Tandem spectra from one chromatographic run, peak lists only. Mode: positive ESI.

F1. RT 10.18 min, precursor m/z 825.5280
major (over 15%) | 347.1660, 349.2064, 467.2285, 487.7382, 545.1925, 574.3794, 637.2659, 663.8929, 704.0711, 784.3640

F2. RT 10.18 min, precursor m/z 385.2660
major (over 15%) | 97.0730, 102.0941, 119.0923, 121.1004, 195.1168, 295.0944, 303.1199, 314.1223, 344.2170, 352.3014

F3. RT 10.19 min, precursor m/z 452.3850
major (over 15%) | 128.0698, 371.1618
minor (up to 15%) | 82.0644, 110.0597, 110.0709, 111.0502, 128.0753, 180.1492, 370.3306, 371.1882

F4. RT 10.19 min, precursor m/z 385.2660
major (over 15%) | 107.0876, 149.0924, 201.1023, 207.1339, 290.2411, 312.1185, 344.2317, 345.1247, 345.1851, 385.2707

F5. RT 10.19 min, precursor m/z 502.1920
major (over 15%) | 72.0827, 121.0657, 179.0722, 247.2029, 291.2314, 359.2058, 379.1689, 380.1273, 381.1271, 421.1435

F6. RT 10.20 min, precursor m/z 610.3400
major (over 15%) | 133.1127, 150.1393, 226.1567, 238.1965, 441.2225, 468.9085, 469.2496, 469.2666, 512.2520, 521.1478

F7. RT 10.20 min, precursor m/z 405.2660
major (over 15%) | 98.9869, 167.1094, 171.1146, 229.1988, 235.2194, 283.1923, 334.2245, 347.2423, 387.2855, 387.2982

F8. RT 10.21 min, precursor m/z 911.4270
major (over 15%) | 467.2039, 468.2164, 911.4203
minor (up to 15%) | 326.2083, 467.2325, 639.9412, 740.2449, 818.3000, 836.4421, 893.3925

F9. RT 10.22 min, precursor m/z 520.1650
major (over 15%) | 305.1838, 308.2987, 417.3419, 424.1422, 434.0005, 457.3597, 459.3813, 461.3629, 463.3694, 511.4747

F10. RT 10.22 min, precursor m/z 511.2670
major (over 15%) | 196.1087, 297.1606, 297.1789, 388.1167, 389.1155
minor (up to 15%) | 83.0878, 95.0529, 401.4069, 417.2317, 452.3877

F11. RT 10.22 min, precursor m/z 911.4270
major (over 15%) | 467.2078, 911.4344
minor (up to 15%) | 113.0639, 239.0988, 467.2396, 505.3600, 823.7225, 871.1403, 894.4766, 905.1211

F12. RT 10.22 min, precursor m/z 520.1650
major (over 15%) | 99.0873, 123.0782, 219.1018, 338.2470, 363.1561, 393.2834, 432.0967, 438.1720, 502.3771, 503.3628

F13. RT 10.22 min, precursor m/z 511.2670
major (over 15%) | 123.0424, 133.0891, 181.0857, 196.1072, 196.1207, 239.0895, 295.1608, 297.1766, 344.1834, 357.1039

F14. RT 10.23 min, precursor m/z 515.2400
major (over 15%) | 327.9174, 337.1671, 345.1828, 424.2667, 433.1359, 434.1581, 465.3269, 472.3496, 473.3381, 497.2851

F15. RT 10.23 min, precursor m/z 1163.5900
major (over 15%) | 836.5062, 847.4219, 877.9375, 919.5008, 1092.9735, 1094.7589, 1096.5255, 1147.0680, 1148.0623, 1152.9569

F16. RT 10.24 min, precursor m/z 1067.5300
major (over 15%) | 371.1688, 719.3320, 1055.6201, 1067.5400
minor (up to 15%) | 367.1555, 468.2044, 644.3515, 894.4796, 899.1730, 1002.5071

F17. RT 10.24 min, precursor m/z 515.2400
major (over 15%) | 135.0747, 239.2148, 259.1660, 306.1928, 433.1220, 433.1387, 452.6978, 457.3427, 472.2074, 498.4717

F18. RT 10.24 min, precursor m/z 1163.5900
major (over 15%) | 349.2522, 430.2620, 467.2065, 719.3421, 839.4434, 1061.7189, 1081.0665, 1122.6381, 1135.9266, 1150.8070

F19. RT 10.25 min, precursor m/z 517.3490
major (over 15%) | 200.2103, 244.1798, 271.1143, 305.2034, 314.0917, 348.0948, 371.2750, 405.2114, 477.1701, 499.3347

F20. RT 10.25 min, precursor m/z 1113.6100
major (over 15%) | 151.0821, 838.3275, 1096.1201, 1110.5721, 1113.6115
minor (up to 15%) | 635.4695, 794.3629, 891.4509, 994.8288, 1077.4277

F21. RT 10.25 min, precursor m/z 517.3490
major (over 15%) | 259.0941, 263.0920, 362.3681, 368.1344, 372.1819, 381.1673, 395.1381, 445.3015, 477.1664, 477.2773

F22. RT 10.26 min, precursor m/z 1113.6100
major (over 15%) | 467.2057, 623.2715, 624.3256, 814.5678, 892.4423, 926.4818, 982.9073, 996.4943, 1068.4990, 1107.3363

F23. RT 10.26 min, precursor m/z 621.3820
major (over 15%) | 265.1115, 283.0681, 309.1841, 385.2849, 435.2338, 491.2659, 491.2981, 554.5397, 566.3080, 621.3763

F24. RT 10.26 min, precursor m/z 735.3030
major (over 15%) | 205.0549, 387.1342, 387.1514, 735.3133
minor (up to 15%) | 123.1180, 387.1175, 388.1424, 469.2762, 671.9379, 675.4073

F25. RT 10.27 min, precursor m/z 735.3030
major (over 15%) | 174.0376, 387.1357, 735.3048
minor (up to 15%) | 206.1020, 278.1911, 287.1957, 371.1546, 471.2263, 637.3400, 718.5383

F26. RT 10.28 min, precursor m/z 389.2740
major (over 15%) | 91.0642, 123.1158, 131.0907, 212.1492, 290.2492, 301.1174, 331.2285, 348.2685, 349.2134, 389.2698

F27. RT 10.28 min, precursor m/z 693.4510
major (over 15%) | 328.1487, 332.7500, 476.2924, 507.3899, 529.2254, 565.3311, 579.2675, 649.4387, 667.3314, 675.5012

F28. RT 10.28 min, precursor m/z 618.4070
major (over 15%) | 89.0613, 133.0889, 181.1096, 247.0963, 281.2120, 362.7541, 495.1009, 549.7938, 601.3244, 618.4142

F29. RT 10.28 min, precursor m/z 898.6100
major (over 15%) | 898.6133
minor (up to 15%) | 309.1870, 478.2413, 487.2488, 595.3958, 699.0316, 775.2899, 793.0733, 799.4088, 880.6498

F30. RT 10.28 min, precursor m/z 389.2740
major (over 15%) | 121.1080, 123.1181, 173.1130, 174.0926, 183.1272, 207.1456, 241.1248, 279.1933, 297.3409, 305.2151

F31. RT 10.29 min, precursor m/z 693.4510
major (over 15%) | 255.1517, 291.1186, 426.9277, 456.2596, 463.0996, 553.5231, 593.3319, 611.0072, 625.6142, 636.2964

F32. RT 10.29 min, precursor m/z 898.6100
major (over 15%) | 898.6103
minor (up to 15%) | 131.0714, 131.0788, 177.1134, 736.3762, 797.0919, 817.3258, 843.3029, 881.5724, 890.8718

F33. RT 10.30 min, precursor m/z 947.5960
major (over 15%) | 947.5919
minor (up to 15%) | 147.0832, 322.2567, 633.0242, 890.1003, 902.7601, 915.8358, 929.9220, 935.8214, 936.4790

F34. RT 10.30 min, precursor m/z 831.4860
major (over 15%) | 831.4918
minor (up to 15%) | 117.0919, 163.1538, 371.1671, 372.1675, 626.2896, 707.2725, 750.2710, 785.4055, 797.5475

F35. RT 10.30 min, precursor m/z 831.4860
major (over 15%) | 831.4932
minor (up to 15%) | 215.1696, 338.9017, 371.1697, 412.1850, 533.7540, 669.9897, 699.3786, 791.2720, 813.8492

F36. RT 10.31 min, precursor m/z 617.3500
major (over 15%) | 133.0796, 219.1004, 339.1216, 353.9011, 371.1705, 457.3439, 463.3242, 473.2967, 540.2722, 581.3287

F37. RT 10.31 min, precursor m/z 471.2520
major (over 15%) | 349.1725, 390.1955
minor (up to 15%) | 85.1080, 165.0901, 173.1282, 218.1201, 329.1521, 332.3630, 371.1729, 412.2057

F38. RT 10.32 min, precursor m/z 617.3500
major (over 15%) | 617.3463
minor (up to 15%) | 89.0612, 133.0945, 164.9363, 263.1742, 291.2378, 310.1131, 311.1528, 419.2544, 519.2991

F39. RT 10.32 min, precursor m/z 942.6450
major (over 15%) | 834.9172, 857.6567, 914.1470, 925.6245, 942.6364
minor (up to 15%) | 132.0796, 291.2310, 717.4577, 876.0737, 926.6019

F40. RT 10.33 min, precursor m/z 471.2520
major (over 15%) | 349.1663, 371.1680
minor (up to 15%) | 85.1049, 87.0504, 99.0837, 372.1654, 390.2026, 411.3389, 427.4104, 431.2838

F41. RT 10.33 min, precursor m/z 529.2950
major (over 15%) | 365.1509, 486.3267, 488.2352, 489.2373
minor (up to 15%) | 121.1030, 209.0770, 251.1686, 319.1836, 366.1310, 486.3398

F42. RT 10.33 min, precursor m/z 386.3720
major (over 15%) | 338.3734, 368.3904
minor (up to 15%) | 95.0849, 109.1012, 137.1332, 339.3838, 345.2992, 350.3783, 351.3937, 369.3964

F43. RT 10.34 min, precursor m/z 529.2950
major (over 15%) | 365.1496, 366.1487, 488.2400
minor (up to 15%) | 121.0619, 210.0841, 249.1364, 322.1729, 354.2381, 364.0917, 511.3294

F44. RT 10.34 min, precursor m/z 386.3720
major (over 15%) | 338.3770, 345.3150, 350.3772, 368.3898, 368.4066
minor (up to 15%) | 60.0448, 81.0741, 351.3832, 369.3885, 369.3990

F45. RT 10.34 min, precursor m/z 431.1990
major (over 15%) | 83.0849, 108.0578, 109.0725, 207.1468, 226.0430, 271.1015, 305.2150, 371.1656, 372.1771, 390.2723

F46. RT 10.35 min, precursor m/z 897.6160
major (over 15%) | 897.6117
minor (up to 15%) | 378.2894, 497.2522, 540.4490, 720.4335, 794.4236, 798.3879, 824.8942, 829.1184, 887.5800

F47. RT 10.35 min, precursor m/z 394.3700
major (over 15%) | 312.3292
minor (up to 15%) | 93.0739, 121.1018, 123.1104, 154.1041, 295.1965, 313.3228, 313.3506, 354.2784, 383.1492

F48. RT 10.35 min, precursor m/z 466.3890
major (over 15%) | 124.0815, 384.3472, 385.1860, 403.2995
minor (up to 15%) | 124.0711, 128.0752, 198.9677, 375.2959, 385.2979, 392.2886

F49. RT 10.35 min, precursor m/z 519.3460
major (over 15%) | 109.0400, 188.1084, 301.1106, 318.1706, 319.2267, 414.9506, 431.3126, 438.1631, 438.1734, 475.2626

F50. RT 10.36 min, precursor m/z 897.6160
major (over 15%) | 897.6232
minor (up to 15%) | 395.2137, 532.9276, 643.8278, 664.1636, 698.3106, 791.9253, 858.0691, 875.1519, 881.6071

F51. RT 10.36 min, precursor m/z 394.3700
major (over 15%) | 312.3278, 313.3322
minor (up to 15%) | 136.1148, 159.1219, 221.1418, 230.1372, 239.1208, 258.1274, 265.1815, 286.0970

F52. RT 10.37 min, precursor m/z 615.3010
major (over 15%) | 109.0710, 203.1344, 317.1475, 341.1607, 384.7086, 469.3806, 530.8251, 559.4158, 595.6422, 605.7740

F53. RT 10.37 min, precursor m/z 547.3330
major (over 15%) | 173.0975, 193.0820, 210.1878, 299.1932, 427.2229, 473.3218, 489.3525, 507.2578, 529.2939, 547.3275

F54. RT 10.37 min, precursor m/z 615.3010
major (over 15%) | 210.1703, 237.1118, 241.1682, 291.1083, 351.1942, 365.3178, 513.4172, 530.2999, 533.0484, 605.7728

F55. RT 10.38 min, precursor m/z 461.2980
major (over 15%) | 151.1485, 160.1363, 211.1576, 331.3113, 332.3089, 363.2865, 373.3142, 403.2863, 444.3105, 461.2915

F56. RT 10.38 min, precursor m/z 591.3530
major (over 15%) | 87.0530, 133.0813, 252.9683, 393.1449, 461.3193, 469.3961, 479.3352, 504.3847, 531.3701, 591.3507

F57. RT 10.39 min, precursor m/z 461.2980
major (over 15%) | 279.2006, 326.9476, 363.2446, 373.3063, 389.3145, 403.2915, 412.3548, 415.3203, 443.3085, 461.2980

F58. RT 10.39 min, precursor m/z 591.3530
major (over 15%) | 86.1067, 134.1004, 228.1061, 334.2159, 591.3481
minor (up to 15%) | 132.1008, 197.0842, 253.1099, 461.7570, 531.3368

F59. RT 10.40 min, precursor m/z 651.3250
major (over 15%) | 176.1082, 181.0499, 269.1884, 278.2299, 387.3267, 453.2229, 487.8157, 511.4076, 606.0345, 633.4719

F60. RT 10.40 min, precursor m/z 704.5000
major (over 15%) | 464.7054, 563.5122, 564.4995, 564.5179, 576.7612
minor (up to 15%) | 157.1054, 274.0907, 309.1399, 509.3186, 533.3494

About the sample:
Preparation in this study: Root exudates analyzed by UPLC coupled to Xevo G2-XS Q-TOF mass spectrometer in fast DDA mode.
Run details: run type: pooled QC
Project: CoverCrop RootExudates LCMS/MS DDA
Accession: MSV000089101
